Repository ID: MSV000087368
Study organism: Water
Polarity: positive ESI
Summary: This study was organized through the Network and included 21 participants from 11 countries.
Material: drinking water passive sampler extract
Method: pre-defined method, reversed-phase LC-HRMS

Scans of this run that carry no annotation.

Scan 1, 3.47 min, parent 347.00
98.9837 [100.0]; 98.9858 [70.1]; 103.0749 [34.4]; 103.0770 [19.8]; 73.0460 [9.3]; 341.0894 [9.3]; 87.0445 [7.7]; 91.0529 [7.7]; 103.0801 [6.6]; 229.0401 [6.2]

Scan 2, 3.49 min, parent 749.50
355.0721 [100.0]; 356.0688 [34.5]; 355.0779 [34.4]; 281.0486 [28.1]; 429.0928 [28.0]; 221.0847 [24.7]; 281.0537 [22.1]; 341.0178 [19.2]; 222.0857 [19.1]; 429.0843 [16.9]

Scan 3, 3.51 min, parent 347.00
98.9849 [100.0]; 98.9869 [39.0]; 98.9818 [36.1]; 103.0761 [27.3]; 103.0740 [20.8]; 87.0427 [9.0]; 229.0435 [8.9]; 341.0954 [8.9]; 73.0478 [7.5]; 73.0460 [7.5]

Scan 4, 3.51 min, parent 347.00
98.9838 [100.0]; 103.0750 [28.5]; 98.9879 [18.8]; 341.0933 [18.4]; 91.0549 [18.1]; 341.0877 [14.7]; 165.0679 [12.7]; 229.0403 [10.9]; 103.0801 [9.4]; 152.0644 [9.1]

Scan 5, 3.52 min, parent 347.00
98.9848 [100.0]; 98.9879 [47.5]; 103.0750 [31.5]; 341.0934 [16.2]; 73.0460 [16.1]; 98.9909 [14.8]; 87.0436 [11.5]; 73.0478 [9.2]; 91.0549 [9.2]; 165.0692 [9.2]

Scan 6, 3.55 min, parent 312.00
98.9829 [100.0]; 153.0704 [12.7]; 215.0233 [6.7]; 152.0621 [6.7]; 251.0500 [5.4]; 215.0263 [5.4]; 233.0361 [5.3]; 153.0729 [4.8]; 251.0452 [4.0]; 77.0377 [4.0]

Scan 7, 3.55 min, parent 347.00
98.9839 [100.0]; 103.0771 [27.1]; 103.0740 [24.1]; 341.0936 [19.6]; 341.0992 [12.1]; 229.0420 [11.9]; 73.0469 [10.5]; 165.0706 [10.4]; 73.0452 [9.0]; 89.0611 [7.4]

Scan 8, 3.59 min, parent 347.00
98.9838 [100.0]; 103.0749 [36.0]; 341.0913 [16.5]; 341.0969 [16.3]; 229.0402 [14.5]; 98.9888 [13.4]; 87.0445 [11.4]; 152.0618 [11.3]; 167.0850 [9.7]; 229.0464 [9.7]

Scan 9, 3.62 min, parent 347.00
98.9838 [100.0]; 103.0760 [57.1]; 341.0914 [28.2]; 103.0739 [27.3]; 341.0952 [18.8]; 229.0403 [16.4]; 165.0679 [14.1]; 152.0631 [11.7]; 228.0930 [11.7]; 266.9976 [11.7]

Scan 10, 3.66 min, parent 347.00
98.9838 [100.0]; 103.0760 [33.4]; 103.0740 [30.8]; 98.9879 [29.8]; 256.0640 [14.6]; 341.0935 [14.6]; 103.0719 [12.8]; 89.0601 [12.2]; 103.0791 [10.3]; 73.0460 [9.7]

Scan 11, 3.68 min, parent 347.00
98.9838 [100.0]; 103.0760 [24.2]; 103.0740 [21.7]; 152.0619 [18.6]; 341.0935 [16.3]; 87.0436 [11.6]; 256.0640 [11.6]; 256.0673 [11.6]; 73.0469 [9.3]; 89.0592 [9.3]

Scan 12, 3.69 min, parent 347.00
98.9838 [100.0]; 103.0739 [26.8]; 103.0780 [24.4]; 341.0914 [18.9]; 256.0655 [16.5]; 341.0970 [14.2]; 152.0618 [14.1]; 341.0876 [11.9]; 256.0606 [11.8]; 256.0573 [9.5]

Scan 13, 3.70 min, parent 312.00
98.9849 [100.0]; 98.9829 [89.0]; 215.0233 [11.7]; 152.0620 [8.5]; 153.0691 [6.9]; 215.0307 [4.7]; 228.0949 [4.7]; 251.0467 [4.6]; 152.0671 [3.8]; 77.0135 [3.8]

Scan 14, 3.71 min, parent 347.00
98.9838 [100.0]; 103.0750 [20.5]; 256.0623 [20.5]; 256.0656 [14.3]; 256.0688 [14.2]; 341.0934 [12.1]; 341.0953 [12.1]; 103.0770 [10.2]; 152.0619 [8.1]; 229.0388 [8.1]

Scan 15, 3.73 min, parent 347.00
98.9848 [100.0]; 98.9827 [82.9]; 103.0739 [31.0]; 103.0759 [28.4]; 98.9888 [22.8]; 256.0637 [22.5]; 256.0670 [20.0]; 87.0445 [14.9]; 152.0618 [14.9]; 229.0401 [14.9]

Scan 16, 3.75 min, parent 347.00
98.9838 [100.0]; 256.0638 [23.1]; 103.0749 [22.2]; 341.0989 [11.3]; 152.0618 [11.3]; 341.0933 [9.9]; 341.0895 [8.6]; 266.9976 [8.4]; 256.0573 [7.2]; 167.0851 [7.0]

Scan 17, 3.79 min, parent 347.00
98.9848 [100.0]; 103.0739 [29.9]; 256.0622 [21.6]; 73.0469 [14.1]; 165.0704 [12.4]; 256.0687 [10.8]; 341.0895 [10.6]; 73.0451 [8.8]; 152.0631 [8.8]; 341.0952 [8.8]

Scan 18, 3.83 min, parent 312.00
98.9838 [100.0]; 152.0619 [14.5]; 98.9889 [13.3]; 215.0246 [9.2]; 153.0677 [8.3]; 153.0702 [6.3]; 233.0358 [5.4]; 251.0432 [5.4]; 251.0513 [5.4]; 265.0205 [5.4]

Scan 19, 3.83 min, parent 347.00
98.9838 [100.0]; 103.0739 [28.6]; 341.0934 [24.6]; 103.0760 [23.3]; 341.0897 [17.6]; 256.0607 [15.4]; 152.0632 [13.9]; 73.0469 [13.7]; 229.0403 [13.7]; 152.0606 [12.2]

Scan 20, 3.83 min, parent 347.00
98.9837 [100.0]; 103.0749 [29.4]; 103.0780 [10.3]; 73.0468 [7.0]; 87.0435 [6.9]; 165.0690 [6.9]; 256.0621 [6.9]; 91.0558 [5.5]; 152.0618 [5.5]; 167.0876 [5.5]

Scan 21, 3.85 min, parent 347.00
98.9839 [100.0]; 98.9880 [44.0]; 103.0761 [38.6]; 341.0936 [20.7]; 341.0955 [20.7]; 152.0620 [20.6]; 341.0899 [18.2]; 229.0451 [18.0]; 87.0446 [15.6]; 266.9995 [15.5]

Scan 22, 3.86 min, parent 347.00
98.9839 [100.0]; 103.0761 [30.0]; 103.0740 [30.0]; 341.0936 [8.9]; 87.0427 [8.8]; 87.0446 [7.3]; 166.0751 [7.3]; 167.0878 [7.3]; 229.0374 [7.3]; 91.0550 [5.9]

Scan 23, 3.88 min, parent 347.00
98.9838 [100.0]; 103.0740 [32.9]; 103.0760 [28.1]; 98.9889 [23.2]; 341.0916 [20.1]; 87.0427 [15.6]; 165.0679 [15.6]; 152.0619 [13.4]; 341.0954 [13.4]; 341.0973 [13.4]

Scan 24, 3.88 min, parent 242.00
98.9839 [100.0]; 73.0460 [18.0]; 98.9910 [17.7]; 69.0707 [17.6]; 73.0478 [11.3]; 80.9728 [8.8]; 91.0559 [8.8]; 93.0689 [8.8]; 93.0709 [8.8]; 98.0591 [8.8]

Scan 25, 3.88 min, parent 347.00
98.9839 [100.0]; 103.0760 [39.7]; 341.0898 [13.0]; 103.0781 [11.7]; 73.0460 [9.3]; 73.0487 [9.3]; 87.0436 [9.3]; 103.0802 [8.0]; 100.9888 [7.4]; 152.0632 [7.4]

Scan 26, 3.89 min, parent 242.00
98.9838 [100.0]; 207.0336 [13.6]; 73.0478 [11.4]; 80.9737 [9.1]; 192.9968 [9.1]; 72.0431 [6.8]; 73.0452 [6.8]; 79.0533 [6.8]; 85.0643 [6.8]; 91.0588 [6.8]

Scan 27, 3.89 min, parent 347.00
98.9849 [100.0]; 103.0740 [34.1]; 103.0760 [31.7]; 341.0972 [15.0]; 341.0916 [12.8]; 103.0791 [11.4]; 73.0469 [10.7]; 152.0632 [10.7]; 229.0419 [10.7]; 229.0450 [10.7]

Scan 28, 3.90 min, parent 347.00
98.9839 [100.0]; 98.9869 [39.0]; 103.0750 [28.7]; 165.0706 [14.8]; 152.0620 [12.7]; 87.0427 [10.6]; 152.0645 [10.6]; 229.0420 [10.6]; 341.0899 [10.6]; 341.0974 [10.6]

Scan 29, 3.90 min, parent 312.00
98.9828 [100.0]; 98.9879 [15.6]; 215.0260 [10.8]; 233.0341 [8.4]; 153.0689 [7.6]; 265.0188 [6.9]; 152.0618 [5.3]; 251.0447 [5.3]; 251.0464 [5.3]; 281.0504 [4.6]

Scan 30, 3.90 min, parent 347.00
98.9838 [100.0]; 103.0760 [36.4]; 103.0739 [29.6]; 152.0618 [15.1]; 341.0914 [12.9]; 73.0460 [8.6]; 229.0480 [8.6]; 341.1008 [8.6]; 84.0883 [6.5]; 87.0436 [6.5]

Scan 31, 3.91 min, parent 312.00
98.9837 [100.0]; 215.0244 [10.2]; 152.0643 [6.3]; 153.0713 [5.9]; 215.0289 [5.7]; 233.0356 [4.5]; 152.0618 [4.4]; 251.0495 [3.8]; 281.0502 [3.8]; 153.0650 [3.2]

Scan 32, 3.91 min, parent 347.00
98.9837 [100.0]; 103.0739 [21.3]; 103.0770 [14.9]; 91.0529 [14.4]; 152.0630 [14.4]; 229.0432 [14.4]; 87.0435 [12.3]; 73.0451 [10.6]; 80.9736 [8.2]; 341.0931 [8.2]

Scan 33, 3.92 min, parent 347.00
98.9839 [100.0]; 103.0750 [32.6]; 103.0771 [30.4]; 229.0404 [15.4]; 87.0456 [11.8]; 152.0620 [11.5]; 73.0478 [9.8]; 266.9995 [9.6]; 341.0898 [9.6]; 341.0936 [9.6]

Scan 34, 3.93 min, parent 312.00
98.9827 [100.0]; 153.0688 [13.7]; 233.0339 [11.2]; 152.0617 [9.0]; 215.0273 [9.0]; 248.9857 [6.7]; 251.0445 [6.7]; 153.0713 [5.7]; 215.0243 [5.6]; 138.0936 [5.6]

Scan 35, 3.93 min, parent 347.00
98.9837 [100.0]; 103.0749 [46.1]; 103.0769 [41.3]; 98.9878 [18.3]; 103.0790 [16.9]; 87.0426 [15.9]; 341.0930 [15.8]; 229.0401 [13.6]; 73.0451 [11.5]; 87.0445 [11.4]

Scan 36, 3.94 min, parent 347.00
98.9828 [100.0]; 103.0739 [36.8]; 103.0780 [19.6]; 98.9888 [16.6]; 87.0436 [14.3]; 341.0913 [14.3]; 229.0387 [12.3]; 103.0832 [10.7]; 73.0460 [10.2]; 282.1599 [10.2]

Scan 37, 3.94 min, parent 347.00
98.9840 [100.0]; 98.9880 [34.6]; 103.0751 [32.8]; 103.0782 [18.5]; 341.0921 [15.7]; 87.0447 [13.7]; 229.0438 [11.8]; 152.0621 [7.8]; 152.0634 [7.8]; 163.1335 [7.8]

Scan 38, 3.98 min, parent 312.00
98.9828 [100.0]; 98.9849 [96.5]; 215.0246 [7.5]; 152.0594 [5.9]; 153.0690 [5.5]; 251.0482 [4.9]; 152.0620 [4.4]; 153.0728 [3.5]; 207.0336 [3.4]; 233.0374 [3.4]

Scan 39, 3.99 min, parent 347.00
98.9839 [100.0]; 103.0750 [27.6]; 103.0771 [19.7]; 98.9890 [14.9]; 341.0917 [7.5]; 341.0936 [7.5]; 341.1049 [7.4]; 87.0446 [7.4]; 341.0880 [6.3]; 73.0469 [6.2]

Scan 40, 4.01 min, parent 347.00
98.9839 [100.0]; 103.0761 [21.5]; 98.9890 [14.6]; 87.0446 [12.2]; 341.0900 [9.7]; 341.0919 [9.7]; 152.0620 [9.5]; 100.9879 [6.8]; 165.0681 [6.8]; 73.0452 [5.4]

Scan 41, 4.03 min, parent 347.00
98.9838 [100.0]; 103.0739 [37.6]; 103.0760 [33.6]; 98.9879 [23.6]; 98.9899 [19.2]; 341.0916 [14.8]; 73.0460 [13.1]; 87.0436 [11.2]; 152.0606 [9.2]; 73.0495 [7.4]

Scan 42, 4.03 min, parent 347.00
98.9838 [100.0]; 103.0749 [22.9]; 341.0913 [11.3]; 103.0790 [10.7]; 73.0468 [6.8]; 87.0445 [6.7]; 229.0433 [6.7]; 152.0618 [5.6]; 87.0426 [5.6]; 91.0529 [5.6]

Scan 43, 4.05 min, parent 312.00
98.9839 [100.0]; 98.9890 [16.2]; 215.0247 [10.8]; 153.0690 [7.9]; 152.0620 [5.3]; 69.0699 [5.3]; 265.0223 [5.3]; 233.0328 [4.5]; 251.0498 [4.5]; 152.0595 [3.8]

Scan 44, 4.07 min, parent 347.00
98.9838 [100.0]; 98.9859 [58.5]; 103.0740 [22.9]; 103.0771 [21.4]; 98.9889 [14.8]; 341.0935 [10.9]; 152.0619 [9.3]; 73.0460 [6.2]; 80.9737 [6.2]; 87.0427 [6.2]

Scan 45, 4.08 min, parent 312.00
98.9839 [100.0]; 98.9890 [17.7]; 153.0703 [12.8]; 215.0232 [10.2]; 215.0262 [9.0]; 152.0608 [7.7]; 152.0633 [7.7]; 153.0666 [7.7]; 73.0478 [5.1]; 233.0329 [5.1]

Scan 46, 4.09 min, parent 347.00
98.9840 [100.0]; 103.0761 [33.0]; 98.9880 [22.3]; 87.0428 [15.8]; 89.0583 [12.1]; 91.0541 [12.0]; 229.0391 [12.0]; 341.0958 [10.4]; 165.0707 [10.3]; 167.0840 [10.3]

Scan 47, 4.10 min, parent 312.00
98.9829 [100.0]; 98.9890 [19.8]; 153.0691 [17.4]; 215.0247 [15.2]; 228.0933 [15.2]; 152.0633 [13.0]; 153.0653 [13.0]; 251.0466 [13.0]; 248.9862 [10.9]; 281.0507 [10.9]

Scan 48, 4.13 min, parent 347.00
98.9838 [100.0]; 103.0749 [16.7]; 103.0780 [12.6]; 87.0455 [9.5]; 341.0932 [9.4]; 152.0643 [9.3]; 152.0618 [8.0]; 165.0717 [8.0]; 87.0435 [6.8]; 341.0988 [6.8]

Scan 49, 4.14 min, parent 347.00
98.9837 [100.0]; 103.0748 [39.4]; 341.0966 [13.9]; 341.0910 [10.5]; 103.0800 [9.3]; 87.0425 [8.7]; 152.0629 [8.7]; 101.0953 [7.1]; 73.0468 [7.0]; 87.0463 [7.0]

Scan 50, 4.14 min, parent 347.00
98.9838 [100.0]; 103.0749 [27.1]; 103.0780 [27.0]; 73.0460 [10.7]; 152.0644 [10.7]; 341.0914 [10.7]; 87.0436 [8.6]; 91.0549 [8.6]; 100.9888 [8.6]; 152.0606 [8.6]

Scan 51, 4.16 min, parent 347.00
98.9849 [100.0]; 103.0740 [52.4]; 98.9879 [27.7]; 341.0935 [16.3]; 87.0427 [12.9]; 73.0460 [12.5]; 87.0455 [11.1]; 341.0992 [10.9]; 229.0404 [10.7]; 229.0419 [10.7]

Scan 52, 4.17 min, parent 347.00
98.9838 [100.0]; 103.0760 [35.9]; 98.9878 [27.4]; 103.0728 [19.4]; 103.0791 [17.8]; 73.0460 [15.4]; 87.0436 [12.2]; 341.0951 [12.2]; 341.0876 [9.1]; 100.9898 [7.6]

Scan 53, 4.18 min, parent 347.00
98.9839 [100.0]; 103.0740 [49.2]; 98.9880 [25.9]; 103.0782 [16.3]; 229.0421 [15.8]; 229.0390 [15.7]; 152.0620 [15.5]; 152.0633 [15.5]; 165.0680 [15.5]; 341.0918 [13.0]

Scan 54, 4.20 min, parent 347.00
98.9838 [100.0]; 103.0749 [33.8]; 103.0770 [21.8]; 152.0618 [18.5]; 341.0933 [12.4]; 103.0791 [11.5]; 229.0418 [10.8]; 229.0449 [9.3]; 265.0620 [9.3]; 341.0895 [9.3]

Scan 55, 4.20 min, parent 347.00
98.9838 [100.0]; 103.0749 [24.2]; 103.0770 [22.5]; 87.0445 [12.0]; 341.0970 [10.5]; 73.0460 [6.0]; 80.9727 [6.0]; 152.0643 [6.0]; 341.0857 [6.0]; 341.1008 [4.5]

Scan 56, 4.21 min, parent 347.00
98.9837 [100.0]; 103.0759 [49.5]; 103.0738 [22.4]; 228.0945 [12.8]; 341.0912 [12.8]; 103.0790 [11.2]; 341.1006 [10.7]; 229.0401 [10.6]; 341.0875 [8.6]; 73.0460 [8.5]

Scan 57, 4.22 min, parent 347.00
98.9837 [100.0]; 229.0386 [29.2]; 341.0912 [26.2]; 152.0630 [23.5]; 103.0739 [21.5]; 229.0417 [21.1]; 341.0969 [21.0]; 103.0759 [18.7]; 167.0837 [15.6]; 167.0863 [15.6]

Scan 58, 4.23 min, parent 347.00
98.9827 [100.0]; 103.0739 [30.7]; 98.9878 [25.3]; 103.0759 [24.6]; 229.0417 [13.6]; 73.0477 [9.7]; 87.0426 [9.7]; 341.0875 [9.7]; 341.0894 [9.7]; 341.0913 [9.7]

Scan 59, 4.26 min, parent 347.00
98.9839 [100.0]; 103.0761 [17.1]; 103.0781 [12.2]; 103.0802 [9.8]; 341.0898 [9.6]; 341.0955 [9.6]; 87.0427 [7.2]; 143.0846 [7.2]; 167.0866 [7.2]; 282.1602 [7.2]

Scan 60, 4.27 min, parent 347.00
98.9848 [100.0]; 103.0739 [27.3]; 103.0760 [27.3]; 98.9879 [26.2]; 341.0916 [13.9]; 341.0953 [12.1]; 73.0469 [8.6]; 91.0530 [8.6]; 229.0419 [8.6]; 87.0436 [6.9]
